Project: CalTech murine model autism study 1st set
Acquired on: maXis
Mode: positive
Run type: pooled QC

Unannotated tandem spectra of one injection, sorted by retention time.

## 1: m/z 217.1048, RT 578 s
132.9557,6
133.0728,6
133.9661,5
134.8848,7
135.9242,6
143.8853,7
153.9423,5
159.0067,9
159.0964,5
166.9590,12
174.9593,5
176.9021,6
176.9485,7
187.9948,8
192.9718,11
193.1436,10
194.0122,11
194.9734,5
195.0007,7
198.0887,6
199.9059,5
217.1054,100

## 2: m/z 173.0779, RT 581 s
84.9570,7
89.9049,5
110.9737,9
121.0085,9
126.0335,10
128.9404,6
130.9308,5
131.9123,7
131.9293,15
132.0038,8
133.9286,8
149.9407,5
149.9612,6
151.9384,19
151.9780,11
166.1252,10
173.0785,100

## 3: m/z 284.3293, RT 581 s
82.9442,7
115.9620,4
126.9606,4
140.9576,6
145.0152,7
149.0218,4
155.9584,9
175.9342,4
177.0137,11
192.8762,8
194.9365,5
208.8786,5
210.8495,5
217.9441,4
228.8586,6
233.9018,8
237.8620,9
253.1389,4
259.8903,19
260.8958,4
263.9805,5
269.1699,6
284.3307,100

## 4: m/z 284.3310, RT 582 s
74.9394,5
143.9561,6
161.9396,3
176.9677,4
179.9691,9
189.0137,7
208.8808,6
209.0305,5
220.8788,4
231.8961,6
243.8963,4
247.1406,5
247.2412,7
259.8952,6
261.8670,3
261.8975,13
262.9332,6
267.1490,6
282.2099,3
284.3313,100

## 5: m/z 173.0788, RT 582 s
86.0589,11
126.0023,10
131.9331,17
132.1046,14
133.9205,12
149.9440,10
149.9769,13
153.9339,9
155.0789,12
155.9798,10
156.8938,9
173.0767,100

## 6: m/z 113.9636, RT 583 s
80.9936,17
90.0003,93
93.0064,52
93.9548,27
111.0128,37
113.9646,100

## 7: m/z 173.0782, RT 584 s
130.0623,23
131.0291,13
131.0857,7
131.9333,36
140.9499,8
149.9394,11
154.9653,8
155.9731,9
156.1889,8
173.0779,100

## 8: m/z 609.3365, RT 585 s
156.8905,5
182.8897,4
210.9247,4
261.9496,4
270.8813,4
298.8702,4
335.7544,4
340.3236,5
364.1743,5
366.9743,4
396.9749,4
402.1548,4
409.9468,6
410.9227,6
411.1912,4
425.3285,6
427.3281,5
446.4917,5
454.1577,5
454.7936,4
461.0169,4
472.8736,5
475.9019,4
478.3358,5
478.8850,4
506.3577,5
507.3576,5
508.3857,4
517.5098,5
520.7651,5
520.8566,4
555.1716,4
564.1119,4
595.7776,4
607.3043,8
609.3395,100

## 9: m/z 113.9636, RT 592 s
80.9941,11
90.0026,62
90.9496,15
99.0063,100
99.9929,32
101.0098,59
102.0080,48
113.9613,80

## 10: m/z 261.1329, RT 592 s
87.0436,8
135.0104,14
141.9992,4
168.9290,9
184.8909,7
189.9092,8
212.8472,7
218.1243,10
235.0253,9
257.0340,7
258.1642,5
261.1297,100

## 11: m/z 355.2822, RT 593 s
82.0705,6
95.0879,5
105.0336,5
124.1174,7
147.1019,7
154.0087,9
158.0548,8
165.1599,8
183.1399,5
193.1572,6
195.1069,10
196.0549,6
207.8901,4
213.1168,6
226.8921,5
234.1829,5
245.2269,15
263.2380,23
270.9800,5
292.8097,5
297.2451,5
298.1637,6
303.2650,5
313.2956,4
323.8838,6
330.9251,7
331.3067,9
332.2998,5
332.8780,6
333.3115,6
334.7534,4
337.2344,5
338.2078,6
350.9564,4
353.3117,4
355.2784,100

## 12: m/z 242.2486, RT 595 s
86.1061,9
97.0226,6
98.9763,8
114.0905,11
114.9564,23
117.9608,8
140.0707,11
155.9706,10
158.0030,8
159.9046,7
175.9754,5
177.9547,8
199.9564,11
200.1851,4
200.9738,10
201.0783,11
220.8344,11
221.8882,8
242.2477,100

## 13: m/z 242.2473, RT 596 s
115.9663,8
156.8815,8
159.9495,6
159.9855,6
184.8175,12
188.8556,7
195.0211,7
199.8707,6
203.8911,6
218.9790,21
220.9340,10
222.1293,9
227.0169,11
235.8929,6
242.2485,100

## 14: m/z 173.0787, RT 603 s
90.9785,7
113.9417,14
127.9820,6
130.9309,7
132.9624,6
134.9707,5
149.9624,5
155.9707,4
173.0784,100

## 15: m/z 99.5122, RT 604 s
78.9978,17
87.0055,100
88.0032,54
93.9998,20
96.0119,20
97.0118,30
97.9517,19

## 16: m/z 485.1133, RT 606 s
135.0002,10
156.9455,6
181.9900,5
197.8342,8
227.0362,5
251.0316,7
251.0982,8
263.9579,7
280.7846,6
284.9395,6
295.1116,6
298.0786,8
301.0575,7
306.8749,6
308.9842,6
315.1167,5
324.8192,7
329.7529,8
337.2043,5
338.1723,8
351.9306,8
353.8046,5
354.9751,8
357.0500,6
367.0729,6
367.8078,7
401.6716,7
412.7446,6
417.8082,7
420.8215,16
442.5201,7
443.1085,7
460.2361,7
483.2414,6
483.3001,7
485.1084,100

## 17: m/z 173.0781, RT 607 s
90.9046,3
128.1066,7
131.9288,5
132.1022,7
132.9238,9
133.9300,8
148.9321,9
151.9466,10
167.9572,10
167.9928,9
173.0776,100

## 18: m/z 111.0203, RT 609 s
83.9962,10
87.0048,56
88.0033,100
88.9989,9
96.0139,22
97.0103,91
100.0137,44
101.0104,13
106.0143,38
107.0070,6
109.0182,31
111.0183,13

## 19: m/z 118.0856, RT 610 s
76.9322,4
118.0863,100

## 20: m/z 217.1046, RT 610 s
130.9824,4
132.9575,4
133.9297,16
133.9669,6
134.8876,3
134.9693,5
135.9261,13
136.9212,4
142.9527,7
159.0066,3
162.0789,5
170.9803,5
171.9467,4
174.9548,10
176.0762,4
176.9478,4
183.0224,5
192.9167,6
192.9732,4
192.9906,5
194.9598,4
196.9941,6
204.1380,4
214.9917,2
217.1008,100

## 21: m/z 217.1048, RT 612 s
80.9494,5
84.0808,5
115.9641,4
116.9460,7
130.9980,6
131.0343,4
133.9299,19
134.9611,3
135.9241,5
151.9419,4
151.9727,4
152.9662,5
153.0657,4
155.1415,3
161.8700,2
169.9481,2
170.9124,5
179.0379,3
183.0849,3
193.9727,4
194.9872,14
217.1053,100

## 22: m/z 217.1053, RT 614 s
110.9194,5
116.9697,4
116.9882,4
133.9288,20
135.9267,13
136.8825,3
152.9845,5
169.9453,5
177.0168,4
186.0303,5
194.9641,3
194.9910,5
207.1187,5
217.1062,100

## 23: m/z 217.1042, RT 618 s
80.9474,3
133.9292,9
134.9603,4
139.8861,4
140.0016,5
151.9389,8
158.8919,2
174.9686,8
212.9952,4
217.1044,100

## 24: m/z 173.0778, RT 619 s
111.0452,7
111.9820,8
131.9397,10
133.9316,13
149.9401,3
154.9647,6
162.9866,6
173.0767,100

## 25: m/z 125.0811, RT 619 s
80.0449,13
101.9505,14
115.0242,14
115.9644,22
116.9712,12
123.0543,17
125.0796,100

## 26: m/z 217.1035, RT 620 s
90.9748,4
97.9930,4
120.0806,6
133.9245,12
135.9304,5
151.9399,9
153.9337,10
161.9460,4
174.9550,3
181.0987,4
192.9114,5
194.9651,4
194.9836,4
195.1418,7
197.9114,5
199.9950,4
210.9824,4
212.9911,6
217.1041,100

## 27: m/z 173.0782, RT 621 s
124.9581,7
131.9269,4
133.9306,14
133.9753,10
148.9398,9
149.9400,10
154.9661,6
157.0674,7
173.0767,100

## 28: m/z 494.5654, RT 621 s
89.0575,2
124.0524,2
133.0854,2
136.0895,2
162.9064,4
173.0782,2
181.0065,2
184.0754,2
198.8322,2
203.9275,2
207.0573,2
207.9371,2
214.9795,2
240.8988,2
245.0798,2
264.9097,2
274.7700,2
274.9175,2
275.9123,2
283.1748,11
307.0340,2
325.7847,2
330.7789,2
352.6966,2
358.8242,2
380.8635,2
387.8539,2
388.1785,2
395.0965,2
405.1662,2
423.1487,2
454.7781,2
471.2550,3
471.8210,2
479.3894,8
494.5653,100

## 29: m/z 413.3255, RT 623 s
136.9365,3
159.0028,3
166.0036,2
168.0415,2
175.0797,2
180.1223,3
184.0869,2
191.0064,3
226.0437,2
261.8783,3
267.2731,3
272.0997,3
287.8277,2
296.9561,3
319.1867,5
323.2264,2
337.2060,11
338.2014,3
338.9008,3
340.7192,3
340.8020,2
341.2076,2
346.2101,4
364.2352,2
368.7867,3
369.8378,3
370.9570,2
371.2628,5
371.9669,3
372.3276,2
383.8147,2
385.7733,2
396.6570,3
410.0470,4
411.3575,3
413.3236,100

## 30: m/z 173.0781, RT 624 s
85.0643,16
104.9293,6
127.0350,9
132.9584,13
139.8874,12
149.9545,11
150.8982,13
168.9064,12
173.0759,100
